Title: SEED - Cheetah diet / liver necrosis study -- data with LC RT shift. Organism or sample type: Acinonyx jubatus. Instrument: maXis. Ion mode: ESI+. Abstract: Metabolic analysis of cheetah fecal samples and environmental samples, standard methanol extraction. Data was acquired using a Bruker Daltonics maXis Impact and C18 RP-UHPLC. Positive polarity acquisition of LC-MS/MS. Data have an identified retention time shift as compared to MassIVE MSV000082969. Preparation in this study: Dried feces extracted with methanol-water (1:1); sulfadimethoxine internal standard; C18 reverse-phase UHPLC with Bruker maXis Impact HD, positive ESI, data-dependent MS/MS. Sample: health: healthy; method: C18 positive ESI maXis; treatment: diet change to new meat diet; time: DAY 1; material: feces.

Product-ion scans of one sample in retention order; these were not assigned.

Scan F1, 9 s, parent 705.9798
517.997 62, 602.025 294, 622.029 70, 644.011 999, 645.009 181, 685.972 48, 705.980 477

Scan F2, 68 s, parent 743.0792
122.055 119, 210.051 155, 211.051 45, 644.009 999, 645.014 298

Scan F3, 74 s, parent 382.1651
84.960 64, 138.024 57, 156.033 79, 174.044 83, 184.028 936, 185.031 67, 192.053 28, 202.039 999,
203.042 76, 220.049 309, 255.106 21, 283.096 174, 301.105 46

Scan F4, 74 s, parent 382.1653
84.959 68, 138.022 53, 156.033 95, 174.044 77, 184.028 999, 185.030 49, 202.038 799, 203.041 68,
220.049 274, 283.096 176, 284.099 26, 301.108 69

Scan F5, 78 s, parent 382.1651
84.960 88, 138.023 57, 156.033 92, 174.043 63, 184.028 994, 185.031 71, 192.055 47, 202.038 999,
203.041 66, 220.049 337, 221.052 28, 237.090 21, 255.104 24, 283.096 165, 301.106 41

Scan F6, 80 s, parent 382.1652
84.961 67, 138.022 54, 156.033 111, 174.044 75, 184.028 968, 185.031 92, 192.054 29, 202.038 999,
203.042 62, 220.049 411, 283.097 187, 284.098 23, 301.106 43

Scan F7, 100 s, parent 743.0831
103.055 23, 105.070 184, 122.057 114, 122.096 153, 123.099 39, 477.989 23, 540.013 34, 622.030 999,
623.030 151, 624.039 36, 644.010 433, 645.011 44

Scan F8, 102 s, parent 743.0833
105.071 149, 122.057 150, 122.098 115, 123.101 46, 477.987 22, 540.005 35, 622.030 999, 623.030 113,
624.035 50, 644.010 688, 645.015 111, 646.021 31

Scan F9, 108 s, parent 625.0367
393.970 25, 475.994 22, 477.991 40, 540.006 112, 558.016 38, 622.029 999, 623.032 165

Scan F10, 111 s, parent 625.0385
393.971 31, 415.973 21, 455.987 21, 475.995 26, 477.989 47, 540.007 120, 558.016 38, 622.029 999,
623.032 165

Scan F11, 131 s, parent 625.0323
393.972 25, 475.996 26, 477.990 43, 540.007 113, 558.016 36, 622.029 999, 623.032 173

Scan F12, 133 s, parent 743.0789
105.070 53, 122.056 272, 622.027 407, 643.863 42, 644.010 999, 645.015 123, 705.980 68

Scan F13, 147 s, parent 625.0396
393.971 27, 455.988 22, 475.993 24, 477.988 44, 540.007 125, 558.019 37, 622.029 999, 623.032 172

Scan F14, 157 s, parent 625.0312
393.970 31, 455.988 24, 475.995 28, 477.990 46, 540.006 123, 558.017 40, 622.029 999, 623.032 175

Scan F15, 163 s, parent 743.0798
105.067 51, 122.059 109, 122.095 50, 622.030 148, 644.010 999, 645.006 121

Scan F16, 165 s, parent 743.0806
122.055 114, 602.024 83, 622.026 206, 623.041 52, 644.010 999, 645.017 165

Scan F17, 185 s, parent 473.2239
86.096 28, 116.071 142, 122.061 33, 133.075 24, 157.132 22, 166.048 45, 179.083 29, 187.111 32,
195.076 662, 196.079 48, 213.089 42, 223.072 999, 224.074 133, 232.145 52, 294.144 164, 299.139 21,
312.158 23, 322.141 97, 323.141 24

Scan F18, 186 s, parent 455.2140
84.082 53, 110.070 93, 116.072 102, 129.102 80, 130.084 49, 133.078 44, 164.120 46, 173.090 35,
175.108 49, 195.075 692, 196.079 92, 197.080 43, 209.142 61, 213.083 67, 213.121 35, 223.070 999,
224.076 96, 237.134 41, 260.106 34, 294.142 95, 322.139 90, 394.045 38

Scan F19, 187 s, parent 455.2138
116.071 132, 120.044 22, 129.103 21, 166.049 31, 167.080 23, 195.076 759, 196.079 80, 213.089 29,
223.071 999, 224.074 149, 232.146 27, 260.140 24, 294.145 90, 295.147 21, 322.140 77, 323.144 32

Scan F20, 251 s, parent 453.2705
86.100 53, 109.077 227, 120.084 50, 124.084 75, 126.104 47, 150.099 45, 153.067 114, 162.106 53,
168.113 77, 170.093 836, 171.098 64, 180.111 149, 185.160 54, 194.095 90, 194.152 50, 197.140 248,
206.094 146, 212.105 54, 224.105 117, 227.179 48, 229.151 65, 241.129 999, 242.133 102, 391.274 52,
435.258 113, 436.264 77, 451.235 68, 453.270 949

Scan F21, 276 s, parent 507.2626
121.100 39, 135.116 43, 147.117 35, 149.133 51, 161.097 37, 171.116 39, 173.097 33, 175.113 91,
227.140 37, 241.129 32, 253.194 72, 269.190 76, 271.205 162, 283.203 103, 295.206 235, 296.208 47,
313.215 369, 314.220 107, 331.227 999, 332.233 231, 333.236 37, 349.239 105, 350.243 34, 389.228 102,
393.174 63, 411.184 190, 412.184 60, 429.191 34

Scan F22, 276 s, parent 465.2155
157.100 66, 159.118 39, 161.097 58, 175.111 102, 180.100 40, 251.179 64, 253.150 41, 253.199 130,
267.211 45, 270.189 44, 271.147 62, 271.207 280, 272.209 65, 277.191 81, 283.203 115, 295.205 185,
296.212 54, 301.216 45, 313.218 263, 314.218 111, 331.227 999, 332.231 246, 349.237 100, 350.241 40,
371.216 49, 389.229 711, 411.185 59, 463.257 56

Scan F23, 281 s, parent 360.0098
105.069 38, 123.116 66, 126.022 77, 134.098 28, 145.088 37, 146.097 90, 149.102 42, 160.076 28,
160.109 32, 172.109 32, 173.111 26, 174.090 205, 175.096 45, 177.112 27, 188.112 39, 192.102 140,
206.119 173, 216.099 43, 218.118 92, 219.087 33, 234.112 999, 235.113 179, 236.066 41, 236.129 378,
237.131 62

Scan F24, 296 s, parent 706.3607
344.165 22, 353.248 21, 458.207 999, 459.212 348, 460.214 95, 581.281 33, 582.276 70, 583.285 43,
584.297 21, 644.011 34, 706.362 552

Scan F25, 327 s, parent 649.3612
164.070 65, 166.083 88, 192.101 176, 216.103 59, 218.115 57, 234.112 999, 235.116 253, 236.128 99,
237.129 42, 343.165 93, 359.196 196, 360.198 95, 381.173 41, 506.265 38, 591.319 54

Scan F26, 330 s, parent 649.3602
124.075 53, 166.083 41, 192.102 84, 234.113 999, 235.114 138, 236.123 117, 316.175 41, 343.166 59,
359.198 277, 360.199 55, 381.182 74, 506.273 104, 507.271 40, 524.280 38, 591.320 55

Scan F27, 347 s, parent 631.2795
180.102 82, 236.062 34, 258.027 41, 303.170 67, 329.118 765, 330.123 151, 332.126 28, 341.117 90,
342.123 56, 347.128 999, 348.132 157, 349.131 28, 359.125 150, 365.139 738, 366.143 136, 377.143 84,
383.132 34, 400.127 42, 401.143 32, 452.190 138, 453.186 55, 506.194 222, 507.198 94, 508.213 475,
509.216 98, 524.204 48, 587.286 28, 631.279 905

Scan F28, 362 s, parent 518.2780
203.179 43, 395.227 257, 396.231 42, 411.222 159, 413.237 771, 414.236 238, 427.222 38, 429.232 487,
430.236 97, 431.246 999, 432.250 288, 433.256 46, 447.243 622, 448.246 116, 449.258 707, 450.263 281,
451.248 44, 463.235 44, 464.240 73, 465.250 797, 466.254 169, 467.267 559, 468.269 170, 477.259 48,
495.260 175, 496.275 48, 499.333 44, 515.374 39

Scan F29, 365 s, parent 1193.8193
413.266 999, 414.270 256, 415.273 37, 431.277 33, 605.396 22, 803.543 112, 804.546 59

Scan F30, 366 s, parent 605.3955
309.257 463, 325.252 108, 337.254 126, 355.263 424, 356.267 101, 371.259 107, 373.273 219, 392.247 659,
392.749 313, 400.245 573, 400.746 359, 401.252 668, 401.754 338, 402.255 121, 408.242 171, 408.746 100,
409.250 999, 409.751 496, 410.257 407, 410.760 157, 411.254 107, 418.254 311, 418.757 163, 426.253 175,
426.755 117, 427.216 175, 445.225 274, 447.239 169

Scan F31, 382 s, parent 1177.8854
339.269 61, 357.279 999, 358.283 262, 359.285 34, 375.290 182, 376.293 48, 393.300 22, 767.582 28,
785.593 145, 786.596 78, 787.599 21

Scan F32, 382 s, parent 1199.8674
413.266 93, 414.270 26, 415.282 999, 416.286 258, 417.289 43, 433.293 133, 434.297 32, 807.575 176,
808.578 90, 809.583 25

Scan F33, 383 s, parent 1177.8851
339.269 62, 355.264 33, 357.279 999, 358.283 264, 359.286 36, 373.274 51, 375.289 165, 376.293 44,
767.582 23, 783.577 25, 785.592 114, 786.596 59

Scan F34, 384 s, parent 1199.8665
413.266 959, 414.270 273, 415.282 999, 416.286 264, 417.289 35, 433.293 133, 434.297 35, 805.557 25,
807.574 159, 808.578 85, 809.581 23

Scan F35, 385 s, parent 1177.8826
339.269 58, 355.264 81, 356.267 38, 357.279 999, 358.282 300, 359.286 37, 373.273 136, 374.277 42,
375.290 148, 376.293 40, 783.577 50, 784.579 36, 785.593 55, 786.599 31

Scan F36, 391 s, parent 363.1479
223.025 47, 317.143 543, 318.146 99, 319.134 64, 335.154 999, 336.156 164, 341.158 57, 353.162 540,
354.165 131, 355.170 48

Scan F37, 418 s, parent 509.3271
165.091 699, 166.095 70, 177.091 38, 205.122 382, 206.124 58, 245.046 999, 246.055 125, 247.046 55,
285.077 314, 286.082 95

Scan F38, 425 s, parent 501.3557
499.376 17, 501.356 999

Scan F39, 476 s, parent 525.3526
525.352 999

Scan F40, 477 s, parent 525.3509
525.299 47, 525.351 999

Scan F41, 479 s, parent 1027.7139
1027.713 999

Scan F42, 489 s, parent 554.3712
299.202 83, 515.320 80, 517.326 45, 518.338 45, 554.372 999

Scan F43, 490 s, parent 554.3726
493.329 25, 515.306 45, 554.373 999

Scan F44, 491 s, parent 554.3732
331.210 15, 554.372 999

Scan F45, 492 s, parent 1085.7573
99.080 60, 1085.760 999

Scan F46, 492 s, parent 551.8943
447.295 999

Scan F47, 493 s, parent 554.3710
117.092 38, 371.244 20, 389.253 26, 447.290 23, 554.371 999

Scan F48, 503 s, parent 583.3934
117.091 20, 371.240 20, 389.259 39, 505.339 25, 558.026 19, 583.394 999

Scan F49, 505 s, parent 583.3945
175.130 13, 447.295 22, 558.026 14, 583.392 999

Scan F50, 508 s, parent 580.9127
184.888 999

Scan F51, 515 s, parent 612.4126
612.416 999
